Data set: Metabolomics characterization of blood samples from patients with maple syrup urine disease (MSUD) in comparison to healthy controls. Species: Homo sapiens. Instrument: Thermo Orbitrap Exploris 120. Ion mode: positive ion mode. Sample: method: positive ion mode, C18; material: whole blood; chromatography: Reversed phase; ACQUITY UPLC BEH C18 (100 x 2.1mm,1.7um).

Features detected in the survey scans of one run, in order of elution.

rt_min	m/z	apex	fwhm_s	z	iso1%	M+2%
0.01	84.095	1.5e6	7	-	-	-
0.02	84.067	1.4e6	2	-	-	-
0.03	84.078	1.4e6	4	-	-	-
0.03	85.085	1.1e7	3	-	-	-
0.03	84.066	8.7e5	3	-	-	-
0.03	88.076	6.0e6	2	-	-	-
0.05	94.045	1.0e7	2	-	-	-
0.06	102.092	8.0e6	10	-	-	-
0.06	100.025	4.5e6	2	-	-	-
0.06	123.040	3.9e6	6	-	-	-
0.09	149.048	8.5e5	9	-	-	-
0.12	95.049	9.6e5	4	-	-	-
0.14	110.009	8.1e6	7	-	-	-
0.15	94.045	8.3e6	6	1	12	-
0.17	94.045	8.0e6	3	-	-	-
0.18	123.040	3.1e6	5	-	-	-
0.19	100.025	4.7e6	8	-	-	-
0.20	110.009	8.8e6	5	-	-	-
0.20	83.038	2.4e6	6	-	-	-
0.20	84.096	1.0e6	2	-	-	-
0.21	94.045	7.1e6	5	-	-	-
0.23	84.095	1.3e6	4	-	-	-
0.23	85.078	8.1e5	8	-	-	-
0.26	85.102	1.6e6	9	-	-	-
0.26	102.092	6.9e6	3	-	-	-
0.27	88.076	6.3e6	2	-	-	-
0.27	123.040	2.8e6	3	-	-	-
0.27	113.964	2.6e6	9	-	-	-
0.27	83.038	2.1e6	7	-	-	-
0.27	110.009	9.3e6	3	-	-	-
0.29	95.049	9.2e5	3	-	-	-
0.29	84.067	1.3e6	3	-	-	-
0.30	102.092	7.5e6	8	-	-	-
0.30	84.095	1.2e6	3	-	-	-
0.32	142.071	1.4e6	2	-	-	-
0.33	95.049	9.4e5	4	-	-	-
0.34	90.526	3.2e6	5	-	-	-
0.36	74.061	2.7e6	9	-	-	-
0.36	88.076	6.9e6	4	-	-	-
0.38	84.084	9.4e5	5	-	-	-
0.38	82.014	1.1e7	2	-	-	-
0.38	94.545	1.7e6	2	-	-	-
0.38	84.096	1.2e6	8	-	-	-
0.39	73.532	9.2e6	3	-	-	-
0.39	103.561	3.6e6	3	-	-	-
0.39	83.039	3.0e6	3	-	-	-
0.39	95.044	2.5e6	3	-	-	-
0.39	91.045	2.4e6	3	-	-	-
0.39	94.546	2.1e6	2	-	-	-
0.39	119.055	1.8e6	3	-	-	-
0.39	117.991	1.6e6	2	-	-	-
0.39	74.531	1.6e6	3	-	-	-
0.39	74.033	1.4e6	3	-	-	-
0.39	186.061	1.3e6	3	-	-	-
0.39	161.029	1.3e6	2	-	-	-
0.39	251.001	8.3e5	2	-	-	-
0.40	129.020	1.3e7	3	1	9	-
0.40	171.066	9.6e6	2	1	13	11
0.40	123.040	8.8e6	3	1	12	16
0.40	129.040	8.8e6	3	1	4	15
0.40	83.536	7.9e6	3	-	-	-
0.40	152.036	7.8e6	3	1	10	6
0.40	145.034	7.3e6	3	1	9	10
0.40	83.038	6.9e6	2	-	-	-
0.40	142.071	6.7e6	2	1	10	11
0.40	146.030	6.1e6	3	1	11	17
0.40	111.010	5.4e6	3	-	-	-
0.40	148.051	5.0e6	3	1	14	-
0.40	188.077	4.5e6	3	1	10	18
0.40	165.061	4.2e6	3	1	13	14
0.40	123.014	3.4e6	3	-	-	-
0.40	284.046	3.3e6	2	1	23	-
0.40	88.991	2.9e6	3	-	-	-
0.40	87.994	2.6e6	3	-	-	-
0.40	118.035	2.5e6	3	-	-	-
0.40	71.030	2.5e6	3	-	-	-
0.40	163.045	2.4e6	3	1	18	18
0.40	200.973	2.4e6	2	-	-	-
0.40	91.543	2.2e6	3	-	-	-
0.40	142.035	2.1e6	2	-	-	-
0.40	169.046	2.1e6	3	-	-	-
0.40	84.012	1.9e6	3	-	-	-
0.40	83.015	1.9e6	2	-	-	-
0.40	168.050	1.9e6	2	-	-	-
0.40	207.107	1.8e6	3	-	-	-
0.40	223.989	1.8e6	2	-	-	-
0.40	117.040	1.7e6	2	-	-	-
0.40	160.082	1.7e6	3	-	-	-
0.40	77.009	1.6e6	2	-	-	-
0.40	115.012	1.4e6	2	-	-	-
0.40	132.998	1.3e6	3	-	-	-
0.40	211.092	1.3e6	3	-	-	-
0.40	175.045	1.3e6	3	-	-	-
0.40	230.123	1.2e6	3	-	-	-
0.40	187.081	1.2e6	2	-	-	-
0.40	156.014	1.2e6	3	-	-	-
0.40	92.053	1.2e6	2	-	-	-
0.40	141.051	1.2e6	2	-	-	-
0.40	149.953	1.1e6	3	-	-	-
0.40	119.019	1.1e6	2	-	-	-
